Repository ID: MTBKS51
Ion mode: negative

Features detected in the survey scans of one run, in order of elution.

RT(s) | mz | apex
235 | 639.114 | 2.2e1
235 | 650.071 | 1.7e1
235 | 434.212 | 1.1e1
235 | 259.011 | 4.6e1
235 | 980.119 | 4.4e1
235 | 661.120 | 3.9e1
235 | 695.125 | 3.8e1
235 | 573.991 | 2.3e1
235 | 856.178 | 1.7e1
236 | 476.042 | 5.5e1
236 | 880.168 | 2.9e1
236 | 152.894 | 2.5e1
236 | 631.160 | 2.2e1
236 | 514.044 | 1.8e1
236 | 486.124 | 1.7e1
236 | 455.094 | 1.5e1
237 | 651.091 | 3.5e1
237 | 605.092 | 5.5e1
238 | 372.041 | 4.2e1
238 | 578.161 | 5.3e1
238 | 369.075 | 2.8e1
239 | 439.025 | 5.5e1
239 | 295.083 | 4.8e1
239 | 1196.234 | 3.3e1
239 | 116.925 | 3.0e1
239 | 165.052 | 2.4e1
239 | 819.200 | 1.7e1
239 | 648.092 | 1.3e1
239 | 191.033 | 3.6e1
239 | 531.043 | 3.4e1
239 | 221.081 | 3.4e1
239 | 719.195 | 2.2e1
239 | 805.200 | 1.7e1
239 | 134.865 | 1.6e1
239 | 594.960 | 7.1e0
240 | 306.075 | 3.1e1
240 | 720.107 | 2.1e1
241 | 515.059 | 1.7e1
241 | 836.356 | 6.9e1
241 | 161.042 | 4.9e1
241 | 829.307 | 4.3e1
241 | 101.023 | 1.9e1
241 | 170.833 | 1.6e1
241 | 307.080 | 1.4e1
241 | 165.048 | 1.2e1
241 | 113.024 | 9.9e0
242 | 352.103 | 6.8e1
242 | 532.127 | 6.0e1
242 | 223.134 | 6.0e1
242 | 423.166 | 5.6e1
242 | 372.037 | 5.3e1
242 | 514.052 | 2.8e1
242 | 488.130 | 2.5e1
242 | 605.084 | 5.0e1
242 | 974.383 | 2.0e1
242 | 614.154 | 1.1e1
242 | 132.870 | 9.1e0
243 | 973.342 | 5.6e1
243 | 975.360 | 4.3e1
243 | 493.941 | 2.1e1
243 | 604.076 | 1.9e1
243 | 525.040 | 1.4e1
243 | 879.314 | 3.3e1
244 | 537.191 | 2.3e1
244 | 873.168 | 9.5e0
244 | 460.126 | 4.2e1
244 | 880.344 | 1.2e1
244 | 718.241 | 1.2e1
245 | 183.012 | 2.3e1
245 | 461.146 | 2.2e1
245 | 809.093 | 1.1e1
246 | 115.919 | 1.3e1
246 | 492.100 | 1.4e1
247 | 433.197 | 1.9e1
247 | 102.950 | 1.9e1
247 | 747.247 | 4.9e1
247 | 481.050 | 3.2e1
247 | 757.195 | 2.9e1
248 | 535.186 | 3.3e1
248 | 667.181 | 5.0e1
248 | 134.984 | 7.1e0
249 | 170.831 | 1.5e1
249 | 826.250 | 3.7e1
249 | 633.266 | 3.2e1
250 | 655.227 | 2.7e1
250 | 168.843 | 9.1e0
251 | 581.183 | 1.8e1
251 | 827.280 | 1.3e1
251 | 563.102 | 7.2e1
252 | 659.122 | 5.5e1
252 | 667.191 | 4.2e1
252 | 207.029 | 3.4e1
252 | 372.043 | 3.2e1
252 | 133.010 | 3.0e1
252 | 149.022 | 1.7e1
252 | 794.195 | 9.1e0
252 | 501.013 | 6.1e0
252 | 115.001 | 2.8e1
252 | 194.014 | 1.3e1
252 | 749.120 | 1.3e1
253 | 739.206 | 4.1e1
253 | 178.976 | 7.1e0
254 | 747.235 | 3.3e1
254 | 306.075 | 1.1e1
254 | 401.176 | 4.6e1
254 | 102.946 | 1.3e1
255 | 372.036 | 3.2e1
255 | 1075.380 | 1.5e1
255 | 518.160 | 4.9e1
255 | 193.050 | 2.9e1
256 | 693.069 | 7.2e1
256 | 646.055 | 6.9e1
256 | 385.112 | 3.3e1
256 | 648.066 | 2.2e1
256 | 1187.304 | 4.6e1
256 | 116.051 | 1.7e1
256 | 661.140 | 1.5e1
257 | 160.040 | 5.7e1
257 | 161.043 | 5.3e1
257 | 968.177 | 5.1e1
257 | 691.116 | 3.6e1
257 | 694.083 | 3.0e1
257 | 668.191 | 2.1e1
257 | 597.032 | 9.1e0
257 | 874.315 | 9.1e0
257 | 807.181 | 8.1e0
257 | 421.035 | 4.9e1
257 | 101.023 | 4.4e1
257 | 113.022 | 3.1e1
257 | 536.945 | 1.1e1
258 | 130.086 | 1.4e1
258 | 663.099 | 1.2e1
258 | 223.065 | 9.1e0
259 | 711.092 | 1.3e1
259 | 662.193 | 3.8e1
259 | 267.084 | 3.3e1
259 | 419.118 | 1.5e1
259 | 134.865 | 9.1e0
259 | 134.985 | 8.1e0
260 | 615.205 | 2.6e1
260 | 518.166 | 4.6e1
260 | 564.080 | 8.6e0
260 | 103.918 | 8.1e0
261 | 676.056 | 1.4e1
261 | 763.288 | 2.5e1
261 | 813.297 | 1.2e1
262 | 777.251 | 4.0e1
262 | 772.192 | 1.1e1
262 | 481.052 | 1.0e1
262 | 170.833 | 1.3e1
262 | 975.366 | 1.2e1
262 | 533.147 | 8.7e0
262 | 838.156 | 7.1e0
263 | 852.137 | 4.4e1
263 | 442.295 | 1.4e1
263 | 306.069 | 9.6e0
263 | 530.104 | 3.0e1
263 | 823.185 | 1.3e1
264 | 361.165 | 7.4e1
264 | 385.186 | 4.9e1
264 | 405.084 | 2.3e1
265 | 639.138 | 1.4e1
265 | 132.868 | 9.1e0
265 | 146.941 | 6.8e0
266 | 581.190 | 5.6e1
266 | 223.060 | 3.6e1
266 | 183.012 | 1.8e1
266 | 809.275 | 1.2e1
266 | 670.090 | 9.0e0
266 | 740.206 | 5.4e1
266 | 680.095 | 2.5e1
266 | 729.244 | 1.8e1
267 | 372.035 | 2.1e1
267 | 784.149 | 1.7e1
267 | 943.327 | 2.0e1
268 | 633.247 | 6.2e1
268 | 631.238 | 2.5e1
269 | 115.923 | 8.1e0
270 | 958.145 | 5.4e1
270 | 423.188 | 3.6e1
270 | 532.973 | 3.3e1
270 | 525.046 | 7.4e1
270 | 1491.122 | 5.4e1
270 | 332.013 | 4.7e1
270 | 529.973 | 3.4e1
270 | 521.968 | 3.2e1
270 | 226.877 | 3.1e1
270 | 128.928 | 2.5e1
270 | 462.031 | 2.0e1
270 | 144.044 | 1.4e1
270 | 1003.133 | 1.2e1
271 | 543.050 | 7.2e1
271 | 285.000 | 5.4e1
271 | 547.021 | 4.4e1
271 | 224.002 | 4.3e1
271 | 610.928 | 3.9e1
271 | 1457.124 | 3.2e1
271 | 1109.010 | 2.4e1
271 | 523.974 | 2.2e1
271 | 507.038 | 2.1e1
